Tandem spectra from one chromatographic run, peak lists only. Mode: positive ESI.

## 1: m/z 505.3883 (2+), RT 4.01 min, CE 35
```text
• 123.3394: 12
• 130.4488: 13
• 130.6556: 12
• 132.3322: 13
• 133.0851: 100
• 135.9440: 14
• 147.3336: 16
• 147.3414: 20
• 147.3515: 28
• 147.3610: 24
• 147.3702: 19
• 147.3889: 14
• 155.3671: 14
• 159.3258: 14
• 173.4595: 33
• 177.1111: 54
• 180.0104: 13
• 211.7456: 13
• 221.1378: 32
• 240.3862: 16
• 281.6552: 18
• 286.6666: 19
• 362.2214: 42
• 384.2522: 17
• 385.9729: 14
• 503.3042: 19
• 565.4382: 19
• 965.1783: 20
```

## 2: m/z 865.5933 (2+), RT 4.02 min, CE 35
```text
• 147.3356: 45
• 147.3433: 38
• 147.3524: 68
• 147.3613: 55
• 147.3698: 49
• 170.1070: 30
• 173.4606: 100
• 180.6224: 30
• 187.9261: 35
• 212.5439: 31
• 224.3411: 31
• 225.4123: 33
• 233.5936: 31
• 236.8728: 32
• 263.0443: 35
• 308.1887: 36
• 312.2833: 34
• 383.9124: 43
• 438.3433: 41
• 725.3787: 36
• 945.3287: 43
• 1728.7521: 41
```

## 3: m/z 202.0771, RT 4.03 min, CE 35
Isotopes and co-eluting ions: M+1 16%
```text
• 63.0267: 3
• 78.8708: 3
• 130.9124: 3
• 159.0912: 5
• 202.0768: 100
```

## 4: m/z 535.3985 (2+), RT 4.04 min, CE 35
```text
• 102.1020: 15
• 104.3449: 19
• 109.0237: 16
• 117.8396: 16
• 132.4145: 18
• 133.0852: 92
• 134.9156: 15
• 138.0217: 22
• 153.3947: 20
• 153.5781: 19
• 156.0052: 19
• 168.5959: 22
• 173.4591: 100
• 177.1112: 50
• 178.3928: 19
• 178.7041: 21
• 184.0728: 29
• 219.2244: 20
• 233.3524: 20
• 235.7276: 23
• 315.8918: 23
• 405.6244: 23
• 406.7491: 37
• 832.2390: 29
• 910.0755: 26
```

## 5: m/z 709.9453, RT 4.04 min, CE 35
```text
• 82.1128: 11
• 87.0441: 34
• 89.0598: 100
• 133.0862: 76
• 177.1124: 25
• 232.7558: 12
• 303.1862: 14
• 327.1664: 12
• 355.6731: 13
• 358.0919: 12
• 496.2712: 20
• 555.7922: 12
• 664.4622: 15
```

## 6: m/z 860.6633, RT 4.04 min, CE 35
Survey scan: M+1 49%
```text
• 114.0200: 22
• 133.0852: 100
• 141.9598: 29
• 174.1913: 38
• 196.2468: 32
• 272.7847: 44
• 277.2198: 33
• 321.2414: 42
• 322.7240: 39
• 342.0286: 37
• 420.7481: 39
• 473.5098: 41
• 490.6566: 40
• 617.3694: 40
• 775.7811: 42
• 844.6406: 58
```

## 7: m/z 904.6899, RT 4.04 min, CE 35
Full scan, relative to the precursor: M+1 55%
```text
• 106.8500: 30
• 131.8388: 38
• 133.0852: 100
• 211.0351: 44
• 215.0577: 43
• 222.2007: 43
• 485.9945: 53
• 650.6777: 60
• 828.1830: 53
```

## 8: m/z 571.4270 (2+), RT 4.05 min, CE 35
```text
• 117.0903: 13
• 122.9499: 9
• 128.9119: 8
• 133.0852: 100
• 134.0884: 13
• 139.2589: 9
• 159.1210: 9
• 160.4449: 10
• 173.4566: 62
• 173.4659: 35
• 175.0947: 10
• 177.1112: 44
• 177.2953: 12
• 199.1244: 15
• 221.1377: 23
• 222.1402: 14
• 242.6508: 13
• 265.9656: 11
• 289.7120: 14
• 338.8603: 13
• 351.9105: 13
• 537.5164: 12
• 635.3766: 13
• 784.4850: 16
• 913.9348: 11
• 993.7469: 14
• 1028.9391: 12
• 1046.4491: 12
```

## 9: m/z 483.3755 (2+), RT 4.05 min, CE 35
```text
• 96.4345: 14
• 102.7856: 15
• 106.8429: 18
• 108.2416: 17
• 108.2503: 18
• 133.0850: 100
• 139.1526: 24
• 144.4815: 21
• 148.7048: 20
• 156.9657: 21
• 173.4592: 83
• 177.1110: 35
• 181.3559: 23
• 206.6654: 23
• 242.4320: 24
• 243.1508: 32
• 283.1738: 48
• 289.8353: 26
• 340.2071: 49
• 390.7343: 29
• 477.2768: 28
• 547.3289: 31
• 597.5777: 31
• 608.3862: 30
• 746.3760: 37
```

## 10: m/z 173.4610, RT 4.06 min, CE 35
```text
• 52.3341: 41
• 70.1175: 37
• 76.0893: 41
• 79.1997: 43
• 81.3152: 46
• 85.8354: 41
• 106.7506: 39
• 108.9910: 46
• 111.4354: 39
• 137.5836: 44
• 147.3394: 50
• 147.3497: 68
• 147.3590: 100
• 147.3691: 85
• 147.3783: 59
• 147.3861: 41
• 173.4634: 85
```

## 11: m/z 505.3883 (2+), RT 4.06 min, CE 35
```text
• 102.0523: 8
• 111.1159: 10
• 117.0904: 10
• 125.4757: 11
• 127.0443: 11
• 133.0852: 100
• 136.3180: 11
• 173.4590: 41
• 177.1115: 51
• 221.1372: 37
• 222.6946: 14
• 276.0511: 14
• 308.8888: 15
• 339.6177: 13
• 362.2205: 24
• 362.7222: 35
• 402.0356: 15
• 405.5190: 16
• 511.2199: 19
• 547.3275: 18
• 595.0505: 15
• 608.3880: 20
• 679.4063: 19
```

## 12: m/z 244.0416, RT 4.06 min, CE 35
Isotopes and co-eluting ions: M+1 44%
```text
• 57.0458: 3
• 65.9344: 3
• 66.0592: 3
• 71.9010: 3
• 87.9912: 3
• 120.9664: 3
• 128.0030: 3
• 183.8181: 3
• 216.0467: 6
• 244.0416: 100
```

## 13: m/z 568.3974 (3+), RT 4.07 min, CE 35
```text
• 146.8445: 22
• 147.3377: 34
• 147.3467: 36
• 147.3557: 52
• 147.3649: 53
• 147.3740: 39
• 147.3828: 23
• 147.4083: 27
• 173.4628: 58
• 177.1117: 31
• 187.8309: 28
• 269.2082: 30
• 309.1899: 29
• 312.8320: 30
• 344.1923: 32
• 357.3362: 33
• 357.7457: 30
• 372.7910: 40
• 525.5273: 31
• 551.4495: 100
• 684.5856: 37
• 838.8951: 39
• 1008.4633: 33
• 1013.7430: 35
```

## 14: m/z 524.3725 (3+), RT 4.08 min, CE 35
```text
• 133.0851: 54
• 173.4599: 58
• 177.1112: 36
• 198.0752: 14
• 198.5240: 19
• 204.6555: 17
• 206.5869: 14
• 207.4969: 14
• 228.6429: 17
• 240.7586: 18
• 258.0401: 16
• 269.3438: 16
• 332.2684: 18
• 507.4238: 100
• 548.1845: 18
• 690.5530: 18
• 1470.2698: 21
```

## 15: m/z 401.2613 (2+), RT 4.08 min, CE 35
```text
• 89.0591: 13
• 92.7696: 5
• 93.7722: 6
• 103.6144: 6
• 106.1169: 7
• 109.0483: 6
• 128.7189: 7
• 129.2503: 8
• 133.0847: 10
• 163.1361: 8
• 173.4539: 24
• 173.4634: 100
• 196.4581: 8
• 215.6543: 9
• 259.5232: 9
• 343.4362: 10
• 344.6843: 10
• 530.2264: 11
• 589.1865: 10
• 608.7816: 11
```

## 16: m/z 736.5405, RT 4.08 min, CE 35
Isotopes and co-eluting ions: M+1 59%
```text
• 83.0844: 34
• 85.0208: 40
• 99.0852: 41
• 149.0138: 56
• 149.1692: 67
• 154.0631: 56
• 154.1282: 73
• 161.8716: 58
• 177.0370: 63
• 477.2159: 79
• 533.3728: 83
• 535.4136: 91
• 540.0358: 78
• 556.1606: 100
```

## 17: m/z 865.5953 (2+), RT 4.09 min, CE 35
```text
• 146.3321: 36
• 147.3132: 39
• 147.3291: 37
• 147.3373: 50
• 147.3453: 83
• 147.3536: 97
• 147.3622: 88
• 147.3710: 79
• 147.3799: 69
• 147.3870: 50
• 147.4034: 44
• 147.5685: 34
• 152.9754: 42
• 173.4628: 100
• 175.0056: 50
• 180.9173: 40
• 199.0844: 39
• 221.0000: 42
• 236.2743: 47
• 269.2365: 48
• 387.6433: 47
• 530.0827: 48
• 757.7586: 53
• 1536.5441: 67
```

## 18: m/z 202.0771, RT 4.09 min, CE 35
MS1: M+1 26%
```text
• 125.8331: 3
• 156.0315: 3
• 159.0908: 8
• 202.0767: 100
```

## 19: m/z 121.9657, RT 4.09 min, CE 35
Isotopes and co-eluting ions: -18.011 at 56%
```text
• 50.8171: 70
• 57.2426: 67
• 60.5795: 72
• 66.5859: 100
• 70.5629: 77
• 72.8652: 83
• 73.7380: 73
• 80.0491: 84
• 102.6990: 82
• 104.6322: 74
• 105.5790: 69
```

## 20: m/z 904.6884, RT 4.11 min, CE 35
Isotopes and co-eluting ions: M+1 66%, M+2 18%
```text
• 102.8936: 32
• 115.0200: 36
• 133.0851: 100
• 165.1343: 55
• 211.2326: 63
• 242.0862: 70
• 540.8760: 65
• 556.9962: 59
• 576.1038: 71
• 888.6656: 80
• 889.6019: 60
```

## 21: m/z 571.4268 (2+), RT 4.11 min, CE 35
```text
• 110.7222: 10
• 118.9947: 10
• 121.5826: 10
• 121.7536: 10
• 133.0852: 100
• 141.9519: 13
• 160.1137: 11
• 160.9335: 12
• 162.7688: 10
• 173.4554: 48
• 173.4644: 86
• 177.1112: 40
• 180.4573: 11
• 182.2710: 13
• 196.3651: 11
• 199.1244: 19
• 206.1112: 11
• 221.1377: 16
• 222.3327: 15
• 261.1878: 12
• 359.9877: 12
• 362.4453: 13
• 428.7650: 14
• 449.8633: 13
• 488.4703: 14
• 724.2902: 14
• 922.2341: 15
• 1138.5476: 16
```

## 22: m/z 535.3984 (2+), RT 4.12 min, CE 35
```text
• 114.2525: 22
• 118.4104: 27
• 127.3060: 22
• 133.0852: 100
• 139.6757: 26
• 139.9636: 26
• 147.3363: 33
• 147.3455: 36
• 147.3550: 59
• 147.3648: 52
• 147.3739: 44
• 147.3832: 36
• 160.5743: 31
• 173.4624: 43
• 174.2936: 28
• 177.1114: 63
• 177.3768: 29
• 193.4957: 32
• 203.9709: 28
• 220.7849: 31
• 221.1373: 35
• 230.5005: 28
• 373.0382: 42
• 374.5150: 32
• 395.6728: 35
• 406.7485: 38
• 517.5287: 37
• 527.3873: 54
```

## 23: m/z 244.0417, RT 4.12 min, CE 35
```text
• 113.9526: 6
• 123.9246: 7
• 152.9667: 6
• 244.0418: 100
```

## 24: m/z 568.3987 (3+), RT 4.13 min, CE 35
```text
• 147.3297: 45
• 147.3382: 58
• 147.3470: 87
• 147.3562: 100
• 147.3650: 90
• 147.3741: 76
• 147.3839: 40
• 147.3916: 45
• 150.0418: 43
• 166.0523: 49
• 173.4576: 95
• 173.4651: 79
• 177.1118: 44
• 221.1379: 49
• 231.4471: 46
• 372.0994: 50
• 409.5657: 48
• 782.4178: 60
• 1086.7622: 58
• 1249.2241: 65
• 1686.8715: 59
```

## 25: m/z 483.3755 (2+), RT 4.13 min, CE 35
```text
• 96.0411: 14
• 110.7944: 17
• 118.5563: 17
• 121.4400: 19
• 127.1968: 17
• 133.0851: 100
• 140.6588: 20
• 173.4561: 27
• 173.4633: 41
• 177.1112: 31
• 197.6521: 23
• 212.3155: 26
• 227.7344: 24
• 340.2080: 35
• 343.5646: 27
• 588.0832: 30
• 595.4230: 30
• 600.4874: 29
```

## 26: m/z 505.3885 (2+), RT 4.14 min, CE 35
```text
• 109.7090: 8
• 113.8424: 9
• 116.2542: 9
• 118.1677: 9
• 118.2510: 11
• 118.7354: 10
• 133.0851: 100
• 134.5857: 11
• 141.1557: 13
• 143.3314: 12
• 166.0007: 14
• 173.4552: 26
• 173.4634: 44
• 176.6082: 13
• 177.1116: 41
• 192.9871: 14
• 221.1375: 36
• 225.4926: 16
• 238.9552: 17
• 259.0545: 15
• 310.2161: 15
• 322.3063: 15
• 362.2213: 47
• 591.3542: 18
• 841.5599: 16
• 894.0238: 17
```

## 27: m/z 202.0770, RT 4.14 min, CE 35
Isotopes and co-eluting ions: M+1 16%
```text
• 52.1790: 3
• 53.3711: 3
• 53.9142: 3
• 61.7724: 3
• 73.7341: 3
• 74.0323: 4
• 79.8223: 3
• 80.7372: 3
• 106.8003: 3
• 114.6820: 3
• 118.8048: 3
• 120.2181: 3
• 120.5830: 4
• 139.3554: 3
• 150.2737: 3
• 167.6998: 3
• 173.4553: 14
• 173.4649: 19
• 202.0767: 100
```

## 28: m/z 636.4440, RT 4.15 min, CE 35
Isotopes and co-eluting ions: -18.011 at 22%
```text
• 87.0435: 68
• 89.0592: 100
• 96.9316: 31
• 133.0855: 80
• 150.1397: 33
• 165.9493: 31
• 268.0992: 37
• 406.4867: 32
• 415.0082: 32
• 497.5782: 32
```

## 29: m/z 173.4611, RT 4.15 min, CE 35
```text
• 58.2875: 34
• 62.5075: 32
• 72.6902: 34
• 74.2111: 34
• 83.8870: 30
• 126.9270: 38
• 133.5305: 34
• 147.2910: 34
• 150.4172: 40
• 173.4598: 100
```

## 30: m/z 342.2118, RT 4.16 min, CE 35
```text
• 89.9031: 96
• 110.0856: 95
• 132.0571: 92
• 183.9478: 98
• 298.0609: 100
```

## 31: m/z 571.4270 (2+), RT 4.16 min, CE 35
```text
• 117.0903: 15
• 133.0852: 100
• 173.4559: 16
• 173.4634: 23
• 177.1113: 38
• 177.4036: 12
• 199.1241: 15
• 203.3196: 13
• 221.1384: 22
• 221.6381: 13
• 228.1054: 13
• 229.7924: 12
• 243.1508: 15
• 263.3499: 13
• 274.1767: 15
• 293.0076: 13
• 302.2574: 14
• 306.1676: 14
• 313.5045: 13
• 326.6393: 13
• 488.1676: 15
• 495.1981: 17
• 563.4142: 18
• 668.3283: 14
• 784.4774: 15
• 813.7269: 16
• 945.3178: 14
• 1090.9661: 14
```

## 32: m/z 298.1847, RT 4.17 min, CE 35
```text
• 87.0436: 93
• 110.0280: 81
• 114.9953: 90
• 176.2141: 96
• 195.8286: 78
• 274.9069: 100
• 289.2556: 85
```

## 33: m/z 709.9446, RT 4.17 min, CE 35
```text
• 87.0442: 38
• 89.0598: 100
• 133.0862: 78
• 171.9277: 13
• 175.1058: 13
• 177.1125: 38
• 350.0941: 12
• 382.0860: 13
• 392.7052: 12
• 419.3210: 13
• 496.2726: 21
• 571.9996: 14
• 586.9763: 14
• 664.4593: 43
```

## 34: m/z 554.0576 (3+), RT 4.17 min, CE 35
```text
• 138.8713: 14
• 139.8656: 12
• 146.9628: 15
• 149.2730: 12
• 158.8574: 14
• 160.1516: 13
• 173.1546: 14
• 173.4554: 77
• 173.4650: 100
• 177.1111: 26
• 199.6265: 18
• 221.0344: 16
• 223.0631: 25
• 250.1963: 17
• 320.9155: 15
• 355.0692: 28
• 371.1009: 36
• 390.0294: 17
• 395.3983: 16
• 555.7841: 18
• 788.8516: 18
• 1144.6110: 19
```

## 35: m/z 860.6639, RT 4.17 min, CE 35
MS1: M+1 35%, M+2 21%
```text
• 133.0851: 68
• 140.0781: 35
• 192.9886: 47
• 200.7948: 48
• 214.1446: 46
• 228.2096: 47
• 260.2527: 49
• 271.8459: 47
• 306.3000: 48
• 703.0767: 57
• 844.6391: 100
```

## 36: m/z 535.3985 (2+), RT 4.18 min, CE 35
```text
• 103.0383: 7
• 110.6264: 6
• 112.7851: 7
• 113.8579: 7
• 118.2199: 7
• 123.3353: 7
• 124.6647: 8
• 133.0852: 35
• 133.1244: 8
• 133.7840: 9
• 134.0888: 12
• 146.1943: 9
• 152.4572: 9
• 155.6833: 11
• 157.4999: 9
• 158.3492: 11
• 173.4592: 100
• 177.1112: 16
• 177.3095: 10
• 225.5061: 11
• 324.4893: 11
• 409.5165: 11
• 475.2947: 13
• 650.4601: 13
• 680.9355: 12
• 684.9786: 11
```

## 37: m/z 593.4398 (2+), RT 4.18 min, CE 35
```text
• 118.3352: 7
• 129.4711: 8
• 130.3901: 7
• 133.0853: 22
• 140.5959: 7
• 140.6362: 8
• 173.4606: 100
• 177.1115: 13
• 273.3185: 9
• 285.1873: 9
• 296.2636: 10
• 403.5323: 9
• 625.8871: 11
• 631.0919: 10
• 790.7842: 10
```

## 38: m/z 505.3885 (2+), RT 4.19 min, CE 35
```text
• 106.8003: 6
• 117.0902: 10
• 128.8994: 7
• 133.0852: 75
• 133.9334: 7
• 135.1177: 8
• 137.8059: 8
• 155.0983: 13
• 173.4580: 100
• 177.1112: 37
• 184.0511: 8
• 197.7387: 8
• 221.1373: 16
• 228.0729: 10
• 242.0527: 10
• 254.6399: 9
• 362.2214: 14
• 362.7224: 11
• 380.4262: 10
• 382.2491: 11
• 420.8499: 9
• 460.2531: 10
• 503.3044: 19
• 547.3289: 10
• 591.3604: 12
• 612.8386: 10
• 635.3873: 20
• 892.5013: 11
```

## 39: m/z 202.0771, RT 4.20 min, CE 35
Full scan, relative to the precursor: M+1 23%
```text
• 55.0113: 3
• 90.8608: 2
• 102.0906: 4
• 196.1763: 3
• 202.0768: 100
```

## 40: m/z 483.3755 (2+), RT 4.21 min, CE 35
```text
• 101.6528: 18
• 106.3297: 25
• 112.5945: 26
• 113.4061: 20
• 121.5094: 26
• 123.7980: 24
• 128.0116: 21
• 128.0543: 24
• 133.0851: 100
• 139.1176: 23
• 157.2194: 29
• 159.8725: 27
• 168.6452: 27
• 172.1436: 31
• 173.4564: 58
• 173.4638: 63
• 173.4877: 26
• 177.1114: 50
• 199.5990: 39
• 283.1727: 55
• 284.1767: 32
• 335.4056: 33
• 363.3105: 32
• 402.1526: 33
• 440.7101: 33
• 586.0896: 35
```

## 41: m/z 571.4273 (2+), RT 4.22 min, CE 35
```text
• 117.0902: 18
• 120.5258: 12
• 125.8148: 13
• 133.0853: 100
• 136.7864: 12
• 144.9415: 11
• 150.2726: 15
• 173.4571: 21
• 173.4641: 23
• 177.1112: 52
• 188.8043: 14
• 202.2228: 15
• 221.1378: 27
• 266.2771: 17
• 281.4249: 15
• 329.5515: 16
• 371.4792: 14
• 429.2660: 18
• 508.6640: 17
• 590.8210: 17
• 754.4783: 16
• 828.5046: 18
```

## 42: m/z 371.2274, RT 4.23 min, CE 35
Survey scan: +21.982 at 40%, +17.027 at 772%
```text
• 89.0595: 100
• 177.0893: 80
• 194.9998: 71
• 270.3239: 69
```

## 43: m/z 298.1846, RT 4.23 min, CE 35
```text
• 60.0004: 66
• 65.9793: 56
• 87.0437: 100
• 201.9559: 70
```

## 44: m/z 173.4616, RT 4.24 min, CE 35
```text
• 103.4315: 79
• 103.4484: 85
• 104.3987: 79
• 114.6003: 100
• 117.2149: 79
• 125.3398: 88
```

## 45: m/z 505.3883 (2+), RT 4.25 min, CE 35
```text
• 103.7920: 11
• 116.7592: 13
• 117.0901: 14
• 133.0853: 100
• 134.5725: 14
• 150.9776: 14
• 159.1305: 14
• 162.5936: 14
• 167.8651: 14
• 168.1067: 15
• 173.4567: 17
• 173.4636: 35
• 177.1110: 50
• 181.7420: 14
• 198.1751: 14
• 199.1246: 21
• 204.3577: 15
• 221.1378: 27
• 229.2081: 15
• 259.9423: 17
• 362.2224: 24
• 362.7257: 25
• 496.8087: 16
• 547.3293: 36
• 610.8893: 18
• 709.3798: 16
```

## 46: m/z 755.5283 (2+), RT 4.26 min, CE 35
```text
• 133.0850: 41
• 145.9016: 13
• 173.4569: 100
• 173.4664: 45
• 177.1116: 26
• 204.1573: 14
• 205.3196: 20
• 421.0179: 15
• 645.7143: 20
• 819.9018: 16
• 819.9934: 17
• 1133.3632: 17
• 1233.1543: 17
```

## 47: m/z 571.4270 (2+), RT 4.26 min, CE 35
```text
• 133.0853: 100
• 134.0884: 14
• 173.4611: 39
• 177.1112: 54
• 182.6296: 11
• 198.6821: 10
• 216.6012: 10
• 219.1214: 14
• 221.1371: 23
• 247.5605: 14
• 324.4541: 12
• 328.7379: 11
• 384.7439: 12
• 385.3676: 14
• 386.3719: 12
• 437.2758: 15
• 442.2740: 13
• 503.6439: 13
• 526.3987: 14
• 529.7880: 12
• 536.5629: 13
• 542.9818: 13
• 554.8950: 13
• 581.6898: 12
• 636.3906: 13
• 658.3421: 14
• 724.4366: 14
• 807.7659: 13
```

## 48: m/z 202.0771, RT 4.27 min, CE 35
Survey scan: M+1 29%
```text
• 60.7070: 3
• 67.7276: 3
• 72.9082: 3
• 101.4258: 3
• 173.4595: 31
• 189.9985: 3
• 202.0768: 100
```

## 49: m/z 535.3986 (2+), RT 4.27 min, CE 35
```text
• 102.0669: 24
• 113.3669: 21
• 118.2271: 21
• 119.2802: 21
• 119.2847: 28
• 127.8561: 25
• 133.0852: 100
• 147.3365: 25
• 147.3469: 48
• 147.3569: 85
• 147.3661: 56
• 147.3760: 33
• 155.5562: 28
• 173.4613: 72
• 191.0728: 27
• 381.2239: 35
• 489.8025: 45
• 490.7377: 31
• 763.2278: 37
• 832.5153: 39
```

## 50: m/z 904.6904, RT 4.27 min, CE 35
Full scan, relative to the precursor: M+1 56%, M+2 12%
```text
• 108.9422: 45
• 133.0853: 100
• 146.0889: 52
• 177.1115: 71
• 208.1194: 60
• 285.9970: 89
• 355.0710: 76
• 392.2566: 69
• 393.3340: 66
• 433.7734: 78
• 451.9626: 93
• 479.7730: 72
• 508.9331: 75
```

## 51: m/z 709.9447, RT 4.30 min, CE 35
```text
• 86.0896: 11
• 87.0442: 34
• 89.0599: 100
• 133.0862: 59
• 154.9892: 10
• 158.8187: 12
• 177.1125: 28
• 203.7894: 10
• 206.0237: 11
• 221.1388: 17
• 269.8881: 11
• 450.9564: 10
• 664.4605: 22
```

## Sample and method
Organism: Homo sapiens
Instrument: Obitrap ID-X Tribrid
Time: 219 days post-mortem
Clinical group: deceased body donor
Method: HILIC, positive ESI, metabolomics
Decomposition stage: Skeletonised
Material: tibial bone
Data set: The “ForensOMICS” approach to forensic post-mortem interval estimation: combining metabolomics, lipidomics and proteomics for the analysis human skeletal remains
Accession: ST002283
